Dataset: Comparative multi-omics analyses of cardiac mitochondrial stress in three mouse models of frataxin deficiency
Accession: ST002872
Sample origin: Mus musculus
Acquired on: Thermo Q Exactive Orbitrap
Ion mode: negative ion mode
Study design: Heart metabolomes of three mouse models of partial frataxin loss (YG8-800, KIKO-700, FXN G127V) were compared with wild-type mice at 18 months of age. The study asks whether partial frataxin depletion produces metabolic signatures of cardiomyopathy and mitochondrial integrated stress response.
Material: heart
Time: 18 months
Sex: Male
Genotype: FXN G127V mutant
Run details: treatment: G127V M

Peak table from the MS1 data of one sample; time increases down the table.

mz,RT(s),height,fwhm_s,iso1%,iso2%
433.038,645,2.1e4,6,-,-
114.002,645,1.9e4,9,-,-
117.075,645,1.8e4,6,-,-
202.072,645,1.8e4,10,-,-
912.129,646,9.1e4,7,-,-
183.035,646,8.3e4,13,-,-
406.120,646,6.7e4,7,-,-
122.976,646,4.2e4,22,-,-
131.040,646,4.1e4,10,-,-
294.993,646,3.8e4,18,-,-
934.109,646,3.4e4,6,-,-
425.568,646,3.3e4,15,-,-
140.986,646,3.3e4,21,-,-
73.569,646,3.2e4,11,-,-
96.020,646,2.3e4,10,-,-
148.015,646,2.2e4,12,-,-
112.987,646,2.0e4,11,-,-
221.984,646,1.9e4,11,-,-
466.123,647,1.1e5,15,-,-
308.099,647,1.0e5,7,-,-
183.963,647,7.7e4,17,-,-
297.972,647,7.3e4,13,-,-
110.976,647,6.0e4,10,-,-
343.091,647,4.5e4,15,-,-
80.965,647,3.7e4,9,-,-
245.114,647,3.6e4,6,-,-
134.897,647,2.9e4,22,-,-
156.991,647,2.5e4,18,-,-
88.012,647,2.5e4,16,-,-
192.066,647,2.5e4,18,-,-
809.097,648,8.3e4,11,-,-
242.034,648,6.8e4,11,-,-
115.076,648,5.9e4,72,-,-
227.202,648,2.7e4,17,-,-
89.002,648,2.3e4,34,-,-
135.895,650,1.0e5,23,-,-
94.990,650,9.2e4,31,-,-
170.997,650,9.0e4,27,-,-
294.083,650,8.8e4,10,-,-
176.981,650,5.6e4,24,-,-
174.041,650,4.9e4,21,-,-
277.051,650,4.2e4,12,-,-
143.046,650,4.0e4,22,-,-
100.961,650,3.9e4,27,-,-
77.567,650,3.1e4,5,-,-
116.983,650,2.9e4,33,-,-
300.039,651,1.1e5,28,-,-
161.009,651,1.1e5,21,-,-
166.029,651,1.0e5,16,-,-
75.028,651,9.2e4,17,-,-
215.033,651,7.7e4,15,-,-
226.012,651,6.3e4,20,-,-
112.015,651,6.1e4,35,-,-
73.570,651,5.8e4,10,-,-
132.900,651,5.6e4,23,-,-
140.072,651,5.4e4,29,-,-
258.065,651,5.1e4,12,-,-
264.109,651,5.0e4,13,-,-
188.093,651,4.8e4,15,-,-
154.026,651,4.3e4,39,-,-
183.006,651,4.1e4,17,-,-
216.993,651,3.6e4,20,-,-
189.077,651,3.1e4,15,-,-
206.030,651,2.9e4,18,-,-
121.040,651,2.8e4,7,-,-
228.009,651,2.6e4,15,-,-
260.089,651,2.6e4,6,-,-
128.073,651,2.0e4,12,-,-
993.653,652,1.1e5,7,38,-
169.020,652,1.1e5,9,-,-
662.602,652,1.0e5,9,-,-
132.043,652,7.8e4,12,-,-
88.988,652,7.2e4,21,-,-
127.999,652,5.8e4,24,-,-
142.998,652,5.8e4,20,-,-
423.050,652,5.0e4,6,-,-
77.567,652,4.4e4,6,-,-
425.049,652,4.1e4,9,-,-
270.065,652,3.4e4,7,-,-
155.065,652,3.3e4,16,-,-
155.010,652,3.3e4,45,-,-
351.117,652,3.2e4,7,-,-
180.066,652,3.1e4,54,-,-
118.969,652,2.6e4,22,-,-
138.982,652,2.5e4,23,-,-
157.025,652,2.3e4,45,-,-
275.054,653,9.5e4,15,-,-
202.978,653,8.5e4,9,-,-
170.833,653,8.3e4,17,-,-
994.155,653,5.9e4,7,72,-
134.865,653,4.7e4,20,-,-
116.046,653,4.7e4,11,-,-
180.030,653,4.1e4,120,-,-
190.036,653,3.9e4,16,-,-
212.970,653,3.8e4,6,-,-
305.064,653,3.5e4,21,-,-
162.041,653,3.1e4,14,-,-
172.958,653,2.8e4,9,-,-
137.940,653,2.8e4,20,-,-
327.087,653,2.6e4,7,-,-
193.024,653,2.2e4,15,-,-
83.014,653,2.0e4,11,-,-
224.988,653,1.9e4,7,-,-
237.124,654,1.1e5,16,-,-
229.083,654,1.1e5,15,-,-
254.882,654,9.0e4,10,-,-
132.868,654,6.6e4,21,-,-
286.912,654,5.8e4,9,-,-
189.005,654,5.0e4,12,-,-
246.057,654,4.9e4,16,-,-
156.043,654,4.7e4,14,-,-
211.931,654,4.3e4,10,-,-
307.023,654,4.0e4,6,-,-
226.096,654,3.5e4,5,-,-
339.063,654,3.5e4,7,-,-
261.076,654,3.4e4,9,-,-
146.867,654,3.4e4,5,-,-
154.934,654,3.4e4,13,-,-
130.062,654,3.4e4,17,-,-
142.014,654,3.3e4,49,-,-
212.928,654,3.3e4,10,-,-
877.155,654,2.7e4,7,-,-
160.025,654,2.6e4,23,-,-
144.006,654,2.5e4,26,-,-
76.029,654,2.4e4,12,-,-
243.098,654,2.2e4,12,-,-
234.098,654,1.9e4,21,-,-
154.869,656,1.1e5,11,-,-
214.996,656,8.6e4,21,-,-
192.958,656,7.6e4,23,-,-
252.884,656,7.5e4,11,-,-
116.972,656,7.3e4,23,-,-
282.065,656,6.0e4,11,-,-
152.936,656,5.8e4,14,-,-
168.836,656,5.6e4,16,-,-
318.042,656,5.4e4,10,-,-
348.087,656,5.2e4,12,-,-
170.911,656,4.6e4,16,-,-
115.015,656,4.1e4,122,-,-
440.155,656,4.1e4,5,-,-
273.101,656,3.9e4,16,-,-
137.892,656,3.5e4,24,-,-
130.014,656,3.3e4,24,-,-
132.946,656,2.8e4,15,-,-
217.083,656,2.6e4,12,-,-
242.103,656,2.6e4,7,-,-
226.986,656,1.7e4,11,-,-
148.061,657,1.1e5,15,-,-
152.996,657,1.0e5,24,-,-
176.056,657,7.4e4,16,-,-
170.057,657,7.2e4,12,-,-
132.030,657,6.4e4,30,-,-
168.914,657,6.1e4,17,-,-
305.026,657,4.4e4,9,-,-
172.830,657,4.1e4,17,-,-
216.087,657,3.4e4,32,-,-
283.058,657,3.1e4,9,-,-
142.009,657,2.9e4,5,-,-
169.098,657,2.7e4,21,-,-
181.025,657,2.6e4,101,-,-
194.956,657,2.4e4,18,-,-
204.015,657,2.2e4,15,-,-
140.012,658,6.8e4,9,-,-
272.007,658,5.7e4,7,-,-
404.104,658,4.8e4,16,-,-
157.062,658,3.5e4,22,-,-
121.040,658,3.2e4,13,-,-
233.030,658,2.9e4,34,-,-
112.988,658,2.1e4,17,-,-
423.033,659,1.1e5,12,-,-
72.009,659,1.1e5,16,-,-
231.098,659,6.3e4,18,-,-
161.994,659,5.1e4,6,-,-
299.103,659,4.9e4,5,-,-
96.987,659,4.8e4,26,-,-
209.067,659,3.9e4,11,-,-
154.993,659,3.2e4,23,-,-
173.045,659,3.1e4,111,-,-
250.093,659,2.6e4,15,-,-
162.077,659,2.6e4,12,-,-
175.085,659,2.5e4,15,-,-
200.056,659,2.5e4,17,-,-
273.109,659,2.3e4,5,-,-
89.002,659,2.1e4,11,-,-
561.111,661,1.1e5,7,-,-
686.099,661,7.9e4,9,-,-
184.061,661,6.6e4,32,-,-
202.072,661,5.8e4,15,-,-
198.008,661,2.2e4,9,-,-
76.012,661,2.2e4,27,-,-
193.035,661,2.0e4,9,-,-
753.085,662,6.2e4,7,-,-
409.051,662,5.4e4,9,-,-
268.050,662,5.1e4,11,-,-
204.034,662,3.6e4,7,-,-
343.082,662,3.4e4,9,-,-
207.014,662,3.0e4,29,-,-
232.046,662,2.7e4,19,-,-
270.946,662,2.4e4,6,-,-
80.975,662,2.3e4,15,-,-
